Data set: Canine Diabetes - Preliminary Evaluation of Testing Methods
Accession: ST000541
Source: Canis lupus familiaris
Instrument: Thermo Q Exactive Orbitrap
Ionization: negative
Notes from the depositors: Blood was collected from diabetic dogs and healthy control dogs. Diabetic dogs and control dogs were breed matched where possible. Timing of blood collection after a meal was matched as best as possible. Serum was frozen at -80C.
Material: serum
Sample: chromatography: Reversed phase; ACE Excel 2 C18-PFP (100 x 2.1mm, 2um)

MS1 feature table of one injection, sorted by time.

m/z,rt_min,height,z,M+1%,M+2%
299.2590,14.13,1.4e5,-,-,-
205.9662,14.13,4.1e4,-,-,-
361.2051,14.16,1.3e5,-,-,-
120.9965,14.16,8.7e4,-,-,-
146.9658,14.16,7.7e4,-,-,-
870.5475,14.17,7.2e4,-,-,-
157.0517,14.17,5.0e4,-,-,-
271.2278,14.18,8.2e4,-,-,-
185.9159,14.18,6.7e4,-,-,-
638.3671,14.21,4.6e4,-,-,-
812.5804,14.21,4.0e4,-,-,-
580.3620,14.23,3.7e4,1,38,-
294.1817,14.24,3.7e4,-,-,-
510.1265,14.24,3.4e4,-,-,-
325.1840,14.25,5.0e5,-,-,-
208.8247,14.25,4.3e4,-,-,-
239.0593,14.25,3.3e4,-,-,-
171.8314,14.27,5.4e4,-,-,-
158.9408,14.27,4.1e4,-,-,-
480.3094,14.28,3.4e5,1,28,-
98.9389,14.28,1.8e5,-,-,-
293.1788,14.29,1.9e5,-,-,-
326.1874,14.29,1.1e5,-,-,-
167.8366,14.29,7.8e4,-,-,-
773.5819,14.29,6.0e4,-,-,-
116.7953,14.29,5.9e4,-,-,-
328.9036,14.29,5.4e4,-,-,-
176.8592,14.31,4.1e4,-,-,-
269.2121,14.31,3.9e4,-,-,-
819.4948,14.31,3.3e4,-,-,-
112.9986,14.32,1.0e5,-,-,-
117.0631,14.32,3.6e4,-,-,-
256.8462,14.34,2.8e5,-,-,-
200.8590,14.34,3.8e4,-,-,-
747.5658,14.35,2.8e5,1,48,-
212.9107,14.35,1.2e5,-,-,-
509.1240,14.35,8.0e4,-,-,-
664.4235,14.35,5.5e4,-,-,-
876.5015,14.35,5.5e4,1,46,-
176.8842,14.35,4.9e4,-,-,-
871.5513,14.35,4.4e4,-,-,-
155.8656,14.36,9.3e4,-,-,-
219.8535,14.36,3.9e4,-,-,-
806.5812,14.38,5.2e4,-,-,-
153.8684,14.39,1.4e5,-,-,-
827.5638,14.39,8.8e4,-,-,-
810.5662,14.39,3.3e4,-,-,-
174.8870,14.40,1.3e5,-,-,-
169.8340,14.40,1.0e5,-,-,-
792.5318,14.40,4.7e4,-,-,-
116.9615,14.42,1.2e5,-,-,-
640.2922,14.45,4.0e5,-,-,-
637.3529,14.45,6.8e4,1,28,-
642.2971,14.45,4.6e4,-,-,-
508.3364,14.46,5.0e4,1,35,-
559.3374,14.46,4.7e4,-,-,-
580.2347,14.47,2.1e5,1,32,14
548.2966,14.47,1.3e5,1,29,-
833.6035,14.50,3.5e4,-,-,-
290.8535,14.51,4.3e4,-,-,-
199.8508,14.53,9.6e4,-,-,-
286.8409,14.53,6.3e4,-,-,-
257.8581,14.53,4.5e4,-,-,-
900.5065,14.53,3.8e4,-,-,-
664.3836,14.53,3.7e4,-,-,-
844.5604,14.53,3.2e4,-,-,-
218.8532,14.54,3.1e5,-,-,-
826.5604,14.54,1.6e5,-,-,-
874.4908,14.54,1.2e5,1,62,-
214.8592,14.54,9.8e4,-,-,-
257.8447,14.54,5.7e4,-,-,-
922.5786,14.54,4.2e4,1,57,-
125.0357,14.54,3.3e4,-,-,-
839.6003,14.54,3.2e4,-,-,-
159.9391,14.55,1.5e5,-,-,-
174.8635,14.55,9.2e4,-,-,-
926.5217,14.55,6.7e4,-,-,-
743.5434,14.55,3.4e4,-,-,-
264.8590,14.55,3.3e4,-,-,-
217.8537,14.57,1.8e5,-,-,-
117.0601,14.57,7.6e4,-,-,-
116.7951,14.57,5.8e4,-,-,-
816.5745,14.57,4.2e4,-,-,-
295.2275,14.57,3.8e4,-,-,-
82.9536,14.57,3.2e4,-,-,-
337.2053,14.58,4.2e4,-,-,-
83.9301,14.58,3.4e4,-,-,-
264.8363,14.61,4.9e4,-,-,-
130.9364,14.62,4.3e4,-,-,-
103.9369,14.62,3.9e4,-,-,-
508.3379,14.64,2.5e5,1,24,6
716.2919,14.64,1.2e5,1,30,41
203.9394,14.64,9.8e4,-,-,-
196.0251,14.64,7.4e4,-,-,-
704.3351,14.64,5.9e4,1,36,-
626.3223,14.64,4.7e4,1,38,53
585.3521,14.64,4.5e4,1,27,-
159.0673,14.64,3.6e4,-,-,-
186.0785,14.64,3.6e4,-,-,-
175.0623,14.64,3.3e4,-,-,-
